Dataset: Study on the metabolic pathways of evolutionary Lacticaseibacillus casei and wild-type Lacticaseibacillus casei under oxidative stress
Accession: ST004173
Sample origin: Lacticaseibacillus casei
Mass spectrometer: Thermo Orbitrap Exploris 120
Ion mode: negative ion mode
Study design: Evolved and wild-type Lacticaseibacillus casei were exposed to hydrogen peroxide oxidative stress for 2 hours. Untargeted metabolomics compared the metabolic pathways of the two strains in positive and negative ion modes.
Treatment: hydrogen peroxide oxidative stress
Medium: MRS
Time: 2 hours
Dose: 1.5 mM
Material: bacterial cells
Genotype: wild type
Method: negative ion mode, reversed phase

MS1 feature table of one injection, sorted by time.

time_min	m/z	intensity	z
1.62	499.216	6.8e5	1
1.62	315.167	1.2e6	1
1.62	366.131	8.4e5	1
1.62	112.986	6.7e5	-
1.63	332.146	1.3e6	1
1.63	398.204	7.1e5	1
1.63	119.035	1.0e6	-
1.63	428.215	7.0e5	1
1.63	374.157	4.0e5	-
1.64	629.261	8.2e5	-
1.65	89.028	5.3e5	-
1.65	346.162	5.5e5	1
1.66	302.136	1.8e6	1
1.66	410.169	6.1e5	-
1.66	293.055	4.4e5	-
1.67	257.078	7.4e5	-
1.67	426.163	1.4e6	1
1.68	515.163	1.2e6	-
1.68	180.067	2.3e6	1
1.68	131.035	1.9e6	-
1.68	119.035	9.4e5	-
1.69	316.152	6.8e5	1
1.69	281.114	1.3e6	1
1.69	351.060	1.0e6	-
1.69	111.009	6.6e5	-
1.70	249.088	1.0e6	1
1.70	219.078	5.5e5	1
1.70	188.093	1.1e6	1
1.70	292.130	9.3e5	-
1.70	258.146	5.7e5	-
1.71	115.040	8.2e5	-
1.72	282.110	1.5e6	1
1.72	267.099	4.7e5	1
1.72	383.205	4.0e5	1
1.73	91.004	1.4e6	-
1.73	294.110	3.9e5	-
1.73	117.019	1.2e6	-
1.74	115.040	1.2e6	-
1.74	274.141	9.5e5	1
1.74	102.949	4.6e5	-
1.75	349.162	4.8e5	1
1.76	113.024	1.4e6	-
1.76	259.076	9.9e5	1
1.76	341.183	4.7e5	1
1.76	96.970	2.4e6	-
1.76	91.004	1.4e6	-
1.77	295.094	8.1e5	-
1.77	330.167	5.3e5	-
1.78	483.221	1.3e6	-
1.79	245.114	2.0e6	1
1.79	480.173	4.4e5	1
1.79	423.152	7.4e5	1
1.79	361.173	4.1e5	-
1.80	296.100	7.9e5	1
1.80	315.066	5.0e5	1
1.80	265.119	4.4e5	1
1.80	360.141	4.1e5	1
1.81	331.162	5.3e5	1
1.81	416.178	4.6e5	1
1.82	128.035	8.4e5	-
1.82	91.004	1.3e6	-
1.83	290.115	1.2e6	1
1.83	332.146	4.4e5	-
1.84	345.178	2.4e6	1
1.84	119.035	9.2e5	1
1.84	309.109	4.6e5	-
1.84	157.062	5.0e5	-
1.85	112.986	7.2e5	-
1.85	198.936	1.3e6	-
1.86	241.083	7.9e5	1
1.87	96.970	2.1e6	-
1.87	274.141	1.5e6	1
1.87	88.004	7.4e5	-
1.87	146.939	1.6e6	-
1.88	190.928	2.3e6	-
1.88	608.269	9.2e5	-
1.88	115.040	8.3e5	1
1.88	343.210	3.9e5	-
1.88	327.167	1.2e6	-
1.88	295.094	6.6e5	-
1.88	72.993	6.0e5	-
1.89	279.099	1.2e6	1
1.89	301.152	5.1e5	-
1.89	281.089	6.9e5	1
1.90	288.157	1.2e6	-
1.91	415.231	6.4e5	1
1.91	207.931	4.5e5	-
1.92	72.993	9.1e5	-
1.92	89.021	4.2e5	-
1.93	364.199	2.0e6	1
1.93	258.146	2.0e6	1
1.93	102.949	4.8e5	-
1.94	164.836	8.7e5	-
1.94	497.237	7.7e5	1
1.94	160.842	2.8e6	1
1.94	129.056	1.4e6	-
1.95	346.162	1.1e6	1
1.95	197.808	1.3e6	-
1.95	195.811	1.0e6	-
1.95	199.805	6.7e5	-
